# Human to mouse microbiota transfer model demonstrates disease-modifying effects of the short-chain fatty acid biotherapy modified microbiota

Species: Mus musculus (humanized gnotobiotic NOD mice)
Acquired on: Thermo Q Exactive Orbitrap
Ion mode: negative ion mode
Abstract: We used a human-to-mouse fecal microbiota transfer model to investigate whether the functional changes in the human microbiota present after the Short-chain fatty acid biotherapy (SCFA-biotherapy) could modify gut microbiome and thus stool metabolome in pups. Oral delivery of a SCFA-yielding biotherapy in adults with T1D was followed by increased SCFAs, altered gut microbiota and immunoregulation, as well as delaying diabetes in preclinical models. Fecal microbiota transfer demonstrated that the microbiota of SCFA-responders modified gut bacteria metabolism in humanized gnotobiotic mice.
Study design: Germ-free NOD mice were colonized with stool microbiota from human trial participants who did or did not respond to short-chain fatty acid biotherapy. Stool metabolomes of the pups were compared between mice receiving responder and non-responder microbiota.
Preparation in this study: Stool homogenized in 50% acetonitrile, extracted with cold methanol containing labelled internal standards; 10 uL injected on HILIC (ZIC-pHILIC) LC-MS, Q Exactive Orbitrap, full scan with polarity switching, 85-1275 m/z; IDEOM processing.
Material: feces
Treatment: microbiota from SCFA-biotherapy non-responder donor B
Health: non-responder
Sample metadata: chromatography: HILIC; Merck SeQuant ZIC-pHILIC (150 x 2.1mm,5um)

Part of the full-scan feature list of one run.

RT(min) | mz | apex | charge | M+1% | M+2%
8.94 | 986.964 | 4.4e5 | - | - | -
8.94 | 217.035 | 3.7e5 | - | - | -
8.94 | 207.066 | 3.5e5 | - | - | -
8.96 | 183.066 | 2.9e6 | - | - | -
8.96 | 147.066 | 2.4e6 | - | - | -
8.96 | 382.161 | 1.2e6 | - | - | -
8.96 | 298.106 | 1.1e6 | - | - | -
8.96 | 143.071 | 1.1e6 | - | - | -
8.96 | 193.017 | 1.0e6 | - | - | -
8.96 | 315.120 | 8.8e5 | - | - | -
8.96 | 378.165 | 7.6e5 | - | - | -
8.96 | 144.030 | 6.8e5 | - | - | -
8.96 | 222.069 | 5.8e5 | - | - | -
8.96 | 290.114 | 5.3e5 | - | - | -
8.96 | 465.151 | 3.6e5 | - | - | -
8.97 | 229.036 | 1.4e6 | - | - | -
8.97 | 145.066 | 9.4e5 | - | - | -
8.97 | 346.114 | 7.5e5 | - | - | -
8.97 | 276.087 | 5.5e5 | - | - | -
8.97 | 368.098 | 5.1e5 | - | - | -
8.97 | 225.038 | 5.1e5 | - | - | -
8.97 | 677.342 | 4.0e5 | - | - | -
8.97 | 213.124 | 3.5e5 | - | - | -
8.97 | 329.114 | 3.3e5 | - | - | -
8.97 | 235.071 | 3.2e5 | - | - | -
8.97 | 337.140 | 3.2e5 | - | - | -
8.97 | 242.013 | 3.1e5 | - | - | -
8.97 | 290.097 | 3.1e5 | - | - | -
8.97 | 280.082 | 3.1e5 | - | - | -
8.97 | 255.087 | 2.8e5 | - | - | -
8.97 | 371.158 | 2.7e5 | - | - | -
8.99 | 264.018 | 4.0e5 | - | - | -
8.99 | 399.140 | 3.1e5 | - | - | -
9.00 | 318.066 | 1.2e6 | - | - | -
9.00 | 304.151 | 4.8e5 | - | - | -
9.00 | 251.103 | 3.8e5 | - | - | -
9.00 | 739.495 | 3.1e5 | - | - | -
9.02 | 267.123 | 2.6e6 | 1 | 20 | -
9.02 | 133.058 | 9.5e5 | - | - | -
9.02 | 455.729 | 5.3e5 | 2 | 67 | -
9.02 | 350.110 | 4.9e5 | - | - | -
9.02 | 153.067 | 4.3e5 | - | - | -
9.02 | 325.140 | 4.0e5 | - | - | -
9.02 | 339.071 | 3.0e5 | - | - | -
9.02 | 292.082 | 2.8e5 | - | - | -
9.03 | 177.027 | 2.2e6 | - | - | -
9.03 | 232.118 | 9.3e5 | - | - | -
9.03 | 345.117 | 3.9e5 | - | - | -
9.03 | 133.014 | 3.2e5 | - | - | -
9.03 | 174.041 | 3.1e5 | - | - | -
9.05 | 239.041 | 2.1e6 | - | - | -
9.05 | 129.019 | 9.3e5 | - | - | -
9.05 | 318.568 | 3.9e5 | - | - | -
9.05 | 199.071 | 3.2e5 | - | - | -
9.06 | 184.043 | 1.0e6 | - | - | -
9.06 | 130.051 | 9.1e5 | - | - | -
9.06 | 207.102 | 6.9e5 | - | - | -
9.06 | 230.029 | 5.8e5 | - | - | -
9.06 | 355.087 | 5.6e5 | - | - | -
9.06 | 219.740 | 5.1e5 | - | - | -
9.06 | 224.977 | 5.0e5 | - | - | -
9.06 | 208.072 | 4.9e5 | - | - | -
9.06 | 283.047 | 3.7e5 | - | - | -
9.06 | 580.138 | 3.3e5 | - | - | -
9.06 | 170.046 | 3.0e5 | - | - | -
9.06 | 465.197 | 2.9e5 | - | - | -
9.08 | 87.045 | 1.1e6 | - | - | -
9.08 | 267.110 | 1.1e6 | - | - | -
9.08 | 256.130 | 8.2e5 | - | - | -
9.08 | 637.140 | 7.5e5 | - | - | -
9.08 | 229.098 | 6.0e5 | - | - | -
9.08 | 209.082 | 5.3e5 | - | - | -
9.08 | 150.042 | 5.1e5 | - | - | -
9.08 | 294.146 | 4.4e5 | - | - | -
9.08 | 661.323 | 4.2e5 | - | - | -
9.08 | 340.139 | 3.4e5 | - | - | -
9.08 | 435.177 | 3.1e5 | - | - | -
9.08 | 273.076 | 3.0e5 | - | - | -
9.09 | 330.114 | 3.0e6 | 2 | 36 | -
9.09 | 283.064 | 2.5e6 | - | - | -
9.09 | 177.053 | 2.5e6 | - | - | -
9.09 | 177.024 | 2.4e6 | - | - | -
9.09 | 177.015 | 1.7e6 | - | - | -
9.09 | 329.656 | 8.6e5 | 2 | 42 | -
9.09 | 437.156 | 7.2e5 | - | - | -
9.09 | 500.187 | 3.1e5 | - | - | -
9.11 | 177.061 | 8.5e5 | - | - | -
9.11 | 603.252 | 7.5e5 | - | - | -
9.11 | 177.010 | 7.2e5 | - | - | -
9.11 | 249.098 | 3.1e5 | - | - | -
9.11 | 225.113 | 3.1e5 | - | - | -
9.11 | 147.030 | 2.7e5 | - | - | -
9.12 | 447.113 | 4.4e5 | - | - | -
9.12 | 388.172 | 4.2e5 | - | - | -
9.14 | 660.320 | 1.1e6 | - | - | -
9.14 | 120.045 | 6.1e5 | - | - | -
9.14 | 188.112 | 4.5e5 | - | - | -
9.14 | 276.101 | 3.7e5 | - | - | -
9.14 | 349.161 | 3.7e5 | - | - | -
9.14 | 391.123 | 3.5e5 | - | - | -
9.14 | 97.029 | 3.3e5 | - | - | -
9.15 | 269.149 | 6.7e5 | - | - | -
9.15 | 249.087 | 5.4e5 | - | - | -
9.15 | 223.134 | 4.0e5 | - | - | -
9.15 | 376.152 | 4.0e5 | - | - | -
9.15 | 356.098 | 3.8e5 | - | - | -
9.15 | 260.077 | 3.6e5 | - | - | -
9.15 | 388.123 | 3.5e5 | - | - | -
9.15 | 232.064 | 2.7e5 | - | - | -
9.17 | 266.103 | 1.1e6 | - | - | -
9.17 | 268.561 | 7.0e5 | - | - | -
9.17 | 178.018 | 5.2e5 | - | - | -
9.17 | 810.397 | 4.2e5 | - | - | -
9.17 | 523.145 | 3.9e5 | - | - | -
9.17 | 358.150 | 3.6e5 | - | - | -
9.17 | 187.072 | 3.4e5 | - | - | -
9.18 | 234.063 | 2.5e6 | - | - | -
9.18 | 148.077 | 1.7e6 | - | - | -
9.18 | 144.066 | 1.2e6 | - | - | -
9.18 | 221.013 | 8.3e5 | - | - | -
9.18 | 219.087 | 3.6e5 | - | - | -
9.18 | 122.025 | 3.4e5 | - | - | -
9.18 | 333.028 | 3.2e5 | - | - | -
9.18 | 267.135 | 3.0e5 | - | - | -
9.18 | 243.098 | 2.7e5 | - | - | -
9.20 | 347.124 | 1.2e6 | - | - | -
9.20 | 834.378 | 1.0e6 | 2 | 52 | -
9.20 | 193.050 | 7.9e5 | - | - | -
9.20 | 156.030 | 6.6e5 | - | - | -
9.20 | 260.113 | 6.1e5 | - | - | -
9.20 | 207.088 | 5.7e5 | - | - | -
9.20 | 291.054 | 5.2e5 | - | - | -
9.20 | 385.256 | 4.6e5 | - | - | -
9.20 | 349.140 | 4.1e5 | - | - | -
9.20 | 297.036 | 3.7e5 | - | - | -
9.20 | 227.067 | 3.2e5 | - | - | -
9.21 | 142.051 | 1.3e6 | - | - | -
9.21 | 205.035 | 1.2e6 | - | - | -
9.21 | 307.049 | 1.1e6 | - | - | -
9.21 | 314.123 | 6.1e5 | - | - | -
9.21 | 178.087 | 5.5e5 | - | - | -
9.21 | 347.101 | 3.6e5 | - | - | -
9.21 | 389.107 | 3.2e5 | - | - | -
9.21 | 203.093 | 3.0e5 | - | - | -
9.21 | 580.137 | 2.9e5 | - | - | -
9.21 | 253.217 | 2.8e5 | - | - | -
9.21 | 565.118 | 2.8e5 | - | - | -
9.23 | 191.056 | 2.0e6 | - | - | -
9.23 | 537.124 | 1.9e6 | 1 | 36 | 12
9.23 | 175.025 | 1.8e6 | - | - | -
9.23 | 267.098 | 9.8e5 | - | - | -
9.23 | 211.028 | 8.0e5 | - | - | -
9.23 | 809.395 | 7.9e5 | - | - | -
9.23 | 331.163 | 6.6e5 | - | - | -
9.23 | 232.028 | 5.4e5 | - | - | -
9.23 | 191.083 | 4.7e5 | - | - | -
9.23 | 413.156 | 4.5e5 | - | - | -
9.23 | 306.093 | 4.3e5 | - | - | -
9.23 | 273.098 | 3.5e5 | - | - | -
9.24 | 404.195 | 2.0e6 | 2 | 53 | -
9.24 | 268.059 | 1.8e6 | - | - | -
9.24 | 833.876 | 1.2e6 | 1 | 44 | -
9.24 | 269.462 | 6.4e5 | - | - | -
9.24 | 167.002 | 5.5e5 | - | - | -
9.24 | 185.106 | 4.4e5 | - | - | -
9.24 | 348.128 | 4.3e5 | - | - | -
9.24 | 151.040 | 4.3e5 | - | - | -
9.24 | 317.087 | 3.1e5 | - | - | -
9.24 | 180.038 | 2.9e5 | - | - | -
9.26 | 184.061 | 1.2e6 | - | - | -
9.26 | 377.156 | 9.8e5 | - | - | -
9.26 | 174.056 | 6.8e5 | - | - | -
9.26 | 355.103 | 3.9e5 | - | - | -
9.26 | 211.008 | 3.0e5 | - | - | -
9.26 | 174.041 | 2.7e5 | - | - | -
9.27 | 251.023 | 4.7e5 | - | - | -
9.27 | 204.033 | 4.5e5 | - | - | -
9.27 | 399.141 | 2.8e5 | - | - | -
9.29 | 236.104 | 1.2e6 | - | - | -
9.29 | 239.103 | 6.3e5 | - | - | -
9.29 | 410.108 | 2.9e5 | - | - | -
9.30 | 134.047 | 2.2e6 | - | - | -
9.30 | 238.083 | 2.0e6 | - | - | -
9.30 | 223.064 | 1.1e6 | - | - | -
9.30 | 235.070 | 9.7e5 | - | - | -
9.30 | 705.340 | 5.8e5 | - | - | -
9.30 | 357.250 | 5.6e5 | - | - | -
9.30 | 210.041 | 5.2e5 | - | - | -
9.30 | 112.040 | 4.6e5 | - | - | -
9.30 | 399.584 | 4.5e5 | - | - | -
9.30 | 604.295 | 3.8e5 | - | - | -
9.30 | 261.087 | 3.6e5 | - | - | -
9.30 | 189.077 | 3.2e5 | - | - | -
9.30 | 153.056 | 3.0e5 | - | - | -
9.30 | 301.056 | 2.9e5 | - | - | -
9.32 | 190.018 | 2.7e6 | 1 | 9 | -
9.32 | 182.046 | 1.1e6 | - | - | -
9.32 | 150.056 | 9.9e5 | - | - | -
9.32 | 212.093 | 6.0e5 | - | - | -
9.32 | 227.092 | 4.4e5 | - | - | -
9.33 | 390.049 | 4.6e5 | - | - | -
9.33 | 407.157 | 4.5e5 | - | - | -
9.33 | 173.093 | 4.4e5 | - | - | -
9.33 | 326.088 | 2.9e5 | - | - | -
9.35 | 173.045 | 1.9e6 | - | - | -
9.35 | 371.218 | 9.5e5 | - | - | -
9.35 | 200.064 | 4.3e5 | - | - | -
9.35 | 248.057 | 3.8e5 | - | - | -
9.35 | 374.157 | 3.7e5 | - | - | -
9.35 | 337.140 | 3.0e5 | - | - | -
9.37 | 252.083 | 7.1e5 | - | - | -
9.37 | 327.167 | 5.0e5 | - | - | -
9.37 | 663.810 | 4.9e5 | 2 | 86 | -
9.37 | 166.070 | 4.9e5 | - | - | -
9.37 | 453.101 | 3.8e5 | - | - | -
9.38 | 130.087 | 9.4e5 | - | - | -
9.38 | 121.058 | 8.2e5 | - | - | -
9.38 | 214.036 | 4.4e5 | - | - | -
9.40 | 276.073 | 2.6e6 | 1 | 12 | -
9.40 | 195.077 | 9.3e5 | - | - | -
9.40 | 359.098 | 4.9e5 | - | - | -
9.40 | 607.130 | 4.6e5 | - | - | -
9.40 | 159.077 | 4.3e5 | - | - | -
9.40 | 166.018 | 4.2e5 | - | - | -
9.40 | 428.178 | 3.6e5 | - | - | -
9.41 | 332.078 | 1.2e6 | 1 | 30 | -
9.41 | 430.065 | 1.1e6 | - | - | -
9.41 | 399.081 | 1.0e6 | - | - | -
9.41 | 370.113 | 7.1e5 | - | - | -
9.41 | 213.051 | 5.5e5 | - | - | -
9.41 | 324.139 | 3.9e5 | - | - | -
9.41 | 291.097 | 3.6e5 | - | - | -
9.41 | 316.034 | 3.4e5 | - | - | -
9.41 | 799.170 | 3.4e5 | - | - | -
9.41 | 381.131 | 3.1e5 | - | - | -
9.43 | 212.056 | 1.9e6 | - | - | -
9.43 | 267.049 | 1.1e6 | - | - | -
9.43 | 223.109 | 1.0e6 | - | - | -
9.43 | 116.072 | 9.5e5 | - | - | -
9.43 | 225.040 | 6.8e5 | - | - | -
9.43 | 253.130 | 6.2e5 | - | - | -
9.43 | 123.056 | 3.6e5 | - | - | -
9.43 | 530.256 | 3.4e5 | - | - | -
9.43 | 465.151 | 3.2e5 | - | - | -
9.44 | 249.098 | 4.2e5 | - | - | -
9.46 | 101.024 | 1.1e6 | - | - | -
9.46 | 121.029 | 9.2e5 | - | - | -
9.46 | 240.028 | 7.0e5 | - | - | -
9.46 | 371.097 | 4.9e5 | - | - | -
9.46 | 351.156 | 4.0e5 | - | - | -
9.46 | 299.150 | 2.9e5 | - | - | -
9.46 | 122.066 | 2.9e5 | - | - | -
9.46 | 227.023 | 2.8e5 | - | - | -
9.47 | 213.088 | 1.0e6 | - | - | -
9.47 | 201.051 | 4.5e5 | - | - | -
9.47 | 153.038 | 3.4e5 | - | - | -
9.47 | 399.187 | 2.7e5 | - | - | -
9.49 | 126.020 | 2.3e6 | - | - | -
9.49 | 204.051 | 1.9e6 | - | - | -
9.49 | 273.062 | 1.5e6 | - | - | -
9.49 | 135.045 | 9.8e5 | - | - | -
9.49 | 386.109 | 5.6e5 | - | - | -
9.49 | 173.065 | 4.9e5 | - | - | -
9.49 | 514.325 | 4.1e5 | - | - | -
9.49 | 147.056 | 3.9e5 | - | - | -
9.49 | 392.146 | 3.6e5 | - | - | -
9.49 | 401.157 | 3.0e5 | - | - | -
9.49 | 238.108 | 2.9e5 | - | - | -
9.50 | 403.171 | 2.4e6 | 1 | 21 | -
9.50 | 163.040 | 7.5e5 | - | - | -
9.50 | 176.056 | 6.5e5 | - | - | -
9.50 | 224.989 | 5.6e5 | - | - | -
9.50 | 278.069 | 4.6e5 | - | - | -
9.50 | 203.033 | 4.1e5 | - | - | -
9.50 | 112.051 | 4.1e5 | - | - | -
9.50 | 214.119 | 3.6e5 | - | - | -
9.50 | 436.109 | 3.3e5 | - | - | -
9.50 | 257.045 | 3.3e5 | - | - | -
9.50 | 121.041 | 3.1e5 | - | - | -
9.50 | 305.160 | 3.1e5 | - | - | -
9.52 | 164.058 | 1.6e6 | - | - | -
9.52 | 221.045 | 5.9e5 | - | - | -
9.52 | 372.188 | 3.3e5 | - | - | -
9.52 | 398.144 | 3.1e5 | - | - | -
9.53 | 231.051 | 2.9e6 | 1 | 10 | -
9.53 | 246.098 | 1.8e6 | - | - | -
9.53 | 399.141 | 3.5e5 | - | - | -
9.53 | 271.130 | 3.3e5 | - | - | -
9.53 | 279.134 | 3.2e5 | - | - | -
9.53 | 347.145 | 3.1e5 | - | - | -
9.53 | 222.088 | 2.7e5 | - | - | -
9.55 | 159.030 | 3.0e6 | 1 | 7 | -
9.55 | 323.136 | 2.1e6 | - | - | -
9.55 | 144.103 | 6.6e5 | - | - | -
9.55 | 229.098 | 4.0e5 | - | - | -
9.55 | 293.033 | 3.0e5 | - | - | -
9.55 | 110.025 | 2.9e5 | - | - | -
9.56 | 187.025 | 7.2e5 | - | - | -
9.56 | 225.051 | 3.7e5 | - | - | -
9.56 | 230.075 | 3.6e5 | - | - | -
9.58 | 190.072 | 2.0e6 | - | - | -
9.58 | 329.103 | 6.5e5 | - | - | -
9.58 | 246.061 | 4.0e5 | - | - | -
9.58 | 410.156 | 3.4e5 | - | - | -
9.58 | 457.183 | 2.9e5 | - | - | -
9.59 | 199.072 | 8.3e5 | - | - | -
9.59 | 274.141 | 6.7e5 | - | - | -
9.59 | 198.023 | 5.8e5 | - | - | -
9.59 | 368.120 | 3.4e5 | - | - | -
9.59 | 265.093 | 3.1e5 | - | - | -
9.59 | 341.134 | 3.1e5 | - | - | -
9.59 | 388.172 | 2.8e5 | - | - | -
9.61 | 222.077 | 1.6e6 | - | - | -
9.61 | 186.041 | 3.8e5 | - | - | -
9.61 | 177.569 | 3.4e5 | - | - | -
9.61 | 343.151 | 3.3e5 | - | - | -
9.62 | 203.103 | 1.5e6 | - | - | -
9.62 | 133.050 | 1.3e6 | - | - | -
9.62 | 302.087 | 7.1e5 | - | - | -
9.62 | 412.055 | 5.1e5 | - | - | -
9.62 | 273.088 | 4.2e5 | - | - | -
9.62 | 291.072 | 4.1e5 | - | - | -
9.62 | 479.287 | 3.3e5 | - | - | -
9.64 | 175.025 | 1.7e6 | - | - | -
9.64 | 307.130 | 1.0e6 | - | - | -
9.64 | 282.110 | 8.7e5 | - | - | -
9.64 | 233.012 | 7.7e5 | - | - | -
9.64 | 276.051 | 4.9e5 | - | - | -
9.64 | 333.130 | 4.0e5 | - | - | -
9.64 | 251.023 | 3.6e5 | - | - | -
9.64 | 281.088 | 3.4e5 | - | - | -
9.64 | 279.018 | 3.0e5 | - | - | -
9.64 | 180.981 | 2.9e5 | - | - | -
9.65 | 160.061 | 2.1e6 | - | - | -
9.65 | 218.066 | 8.0e5 | - | - | -
9.65 | 356.148 | 8.0e5 | - | - | -
9.65 | 100.004 | 4.5e5 | - | - | -
9.65 | 320.080 | 3.7e5 | - | - | -
9.65 | 262.129 | 3.2e5 | - | - | -
9.65 | 256.119 | 2.9e5 | - | - | -
9.68 | 231.124 | 1.7e6 | - | - | -
9.68 | 89.024 | 1.3e6 | - | - | -
9.68 | 206.013 | 3.8e5 | - | - | -
9.68 | 308.135 | 3.7e5 | - | - | -
9.68 | 191.020 | 3.4e5 | - | - | -
9.70 | 191.002 | 1.3e6 | - | - | -
9.70 | 317.103 | 5.8e5 | - | - | -
9.70 | 110.958 | 4.9e5 | - | - | -
9.70 | 206.970 | 4.5e5 | - | - | -
9.70 | 276.109 | 3.7e5 | - | - | -
9.70 | 368.147 | 3.3e5 | - | - | -
9.71 | 255.071 | 1.2e6 | - | - | -
9.71 | 176.986 | 5.5e5 | - | - | -
9.71 | 193.072 | 3.4e5 | - | - | -
9.71 | 157.014 | 2.8e5 | - | - | -
9.73 | 245.093 | 1.8e6 | - | - | -
9.73 | 236.056 | 6.8e5 | - | - | -
9.73 | 449.130 | 5.1e5 | - | - | -
9.73 | 291.097 | 4.5e5 | - | - | -
9.74 | 207.029 | 4.4e5 | - | - | -
9.74 | 220.036 | 3.4e5 | - | - | -
9.74 | 391.123 | 2.9e5 | - | - | -
9.76 | 154.051 | 2.7e6 | - | - | -
9.76 | 254.103 | 9.3e5 | - | - | -
9.76 | 246.045 | 3.5e5 | - | - | -
9.76 | 477.128 | 3.4e5 | - | - | -
9.76 | 207.023 | 3.2e5 | - | - | -
9.76 | 440.142 | 2.9e5 | - | - | -
9.76 | 268.046 | 2.8e5 | - | - | -
9.77 | 216.051 | 1.1e6 | - | - | -
9.77 | 533.257 | 7.6e5 | 1 | 40 | -
9.77 | 659.332 | 6.2e5 | 1 | 41 | -
9.77 | 170.046 | 5.9e5 | - | - | -
9.77 | 220.064 | 5.8e5 | - | - | -
9.77 | 211.072 | 4.2e5 | - | - | -
9.77 | 229.082 | 3.7e5 | - | - | -
9.77 | 342.132 | 3.0e5 | - | - | -
9.79 | 258.051 | 1.7e6 | - | - | -
9.79 | 342.167 | 5.3e5 | - | - | -
9.79 | 398.074 | 4.7e5 | - | - | -
9.79 | 260.077 | 4.1e5 | - | - | -
9.79 | 505.743 | 3.3e5 | - | - | -
9.79 | 466.055 | 2.8e5 | - | - | -
9.80 | 220.082 | 1.1e6 | - | - | -
9.80 | 216.060 | 9.9e5 | - | - | -
9.80 | 360.128 | 3.2e5 | - | - | -
9.80 | 356.099 | 3.2e5 | - | - | -
9.80 | 160.040 | 3.0e5 | - | - | -
9.82 | 451.066 | 1.2e6 | 1 | 21 | -
9.82 | 334.114 | 1.1e6 | - | - | -
9.82 | 253.083 | 7.8e5 | - | - | -
9.82 | 229.108 | 6.6e5 | - | - | -
9.82 | 341.051 | 6.0e5 | - | - | -
9.82 | 375.119 | 4.2e5 | - | - | -
9.82 | 469.076 | 3.7e5 | - | - | -
9.82 | 247.046 | 3.3e5 | - | - | -
9.82 | 325.140 | 2.7e5 | - | - | -
9.83 | 567.134 | 2.6e6 | - | - | -
9.83 | 421.162 | 3.4e5 | - | - | -
9.83 | 284.053 | 3.4e5 | - | - | -
